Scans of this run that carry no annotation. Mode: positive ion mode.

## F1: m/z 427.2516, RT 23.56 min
strong (>30%): 203.0910
medium (5-30%): 57.0271 111.1151 121.1520 139.1340 185.1151
weak (<5%): 97.0520 101.1311 129.1250 149.1620 157.0721 167.0090 228.9680

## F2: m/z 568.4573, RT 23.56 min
strong (>30%): 368.3700
medium (5-30%): 95.0490 123.1531 184.0311 311.2840 456.2980 512.2520
weak (<5%): 67.0160 69.0061 83.0670 104.0490 111.0251 225.1510 252.1831 367.9630 394.3771 511.3610 515.2830 550.1170

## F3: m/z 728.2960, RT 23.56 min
strong (>30%): 184.1040 286.2881
medium (5-30%): 185.0630
weak (<5%): 86.0801

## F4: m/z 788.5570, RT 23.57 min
strong (>30%): 184.0580 292.2841 293.2711 311.3070
medium (5-30%): 81.0291 83.0671 86.0670 97.0810 98.0721 109.1230 111.1360 123.1401 152.0991 185.0710 266.3010 267.3091 268.2940 310.2881 490.0700 490.9740 648.5820
weak (<5%): 69.0500 82.0550 110.1060 124.0950 126.0371 138.1170 166.1380

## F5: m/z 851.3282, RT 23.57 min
strong (>30%): 184.0440 282.8551 310.2980 312.3040 668.7180 756.2440 772.3411
medium (5-30%): 81.0470 86.0820 109.1121 185.1161 245.2951 252.2561 262.2220 283.2400 295.0981 324.2740 355.0041 356.1370 357.4191 358.8851 368.4320 423.9950 429.9661 567.3470 569.5370 574.5470 590.4611

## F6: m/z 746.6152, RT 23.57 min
strong (>30%): 146.9751 184.0681 563.5781 622.4921 687.5891
medium (5-30%): 185.1120 186.0851 385.2410 600.5891
weak (<5%): 81.0470 95.0711 133.1040 287.0550 623.0040 623.7410 688.1321 729.4300

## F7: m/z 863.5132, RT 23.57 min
strong (>30%): 200.1120 595.5790 719.5681 778.6450
medium (5-30%): 74.0740 86.1180 146.8840 170.1230 201.1750 570.5930 573.4431 573.7970 602.4520 603.5180 622.5350 778.2480 805.6110
weak (<5%): 81.0180 99.9731 155.8430 184.0950 241.0310 341.2550 463.2880 559.4560 746.5151 779.1951 845.4280

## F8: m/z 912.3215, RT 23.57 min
strong (>30%): 132.9130 183.9320 510.6771 809.9710 810.3630 912.3231
medium (5-30%): 125.0871 215.0691 243.0231 299.0471 349.0881 355.1280 385.1340 425.8850 427.1840 468.9330 469.2381 530.4410 538.4171 539.1590 550.4000 599.0901 625.1700 652.5610 686.3170 805.6640 827.6981 853.3850

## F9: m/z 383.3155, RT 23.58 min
strong (>30%): 57.0151 67.0480 71.0180 81.0140 82.9741 85.1211 95.0430 97.1150 109.0820 197.0580 327.0370 365.3030
medium (5-30%): 68.9520 111.0640 113.1210 121.1030 123.1371 125.1030 135.1431 137.0610 159.0340 173.0090 202.2261 213.0671 249.2621 261.1920 347.2650 355.7390

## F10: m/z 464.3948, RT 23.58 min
strong (>30%): 361.0360 431.1230
medium (5-30%): 72.9841 74.0850 85.0120 90.9390 148.9821 150.9090 166.9700 181.0180 198.9681 223.0460 225.0280 342.9801 358.8321 360.0740 429.3661 435.2140 446.4210 447.1550
weak (<5%): 70.9550 95.0351 123.0460 171.0000 193.1570 202.1780 210.9891 227.0500

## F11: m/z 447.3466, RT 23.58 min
strong (>30%): 56.9320 71.0730 148.9920 362.0291
medium (5-30%): 72.0630 73.0100 85.0041 86.0391 91.0581 99.0170 109.1270 133.1601 149.9891 150.8961 164.1421 164.9500 166.8510 167.8790 171.1250 184.1000 199.0701 343.8880 359.9190 360.2430 360.8800 361.3401 430.2480 431.3810

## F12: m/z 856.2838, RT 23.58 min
strong (>30%): 184.1080 335.3150 673.5911
medium (5-30%): 86.0640 268.1090 283.9560
weak (<5%): 146.9591 334.9420 466.3031 551.3610 573.4871 651.4570 671.5220 672.3870 672.7120 738.4471 797.4490 797.7550

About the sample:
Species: Homo sapiens
Acquired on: Orbitrap Eclipse
Preparation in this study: NIST SRM 1950 plasma lipid extract, capillary nanoLC, nanoelectrospray, Orbitrap Eclipse; data-dependent MS/MS acquired in Orbitrap or linear ion trap.
Study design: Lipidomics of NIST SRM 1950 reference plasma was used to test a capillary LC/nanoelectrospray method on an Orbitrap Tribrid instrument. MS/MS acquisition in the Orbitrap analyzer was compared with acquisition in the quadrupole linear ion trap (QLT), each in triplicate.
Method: MS/MS in quadrupole linear ion trap
Material: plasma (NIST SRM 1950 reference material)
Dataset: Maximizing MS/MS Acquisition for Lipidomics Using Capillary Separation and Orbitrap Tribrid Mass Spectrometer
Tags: lipidomics, nanoLC, tribrid instrument
MassIVE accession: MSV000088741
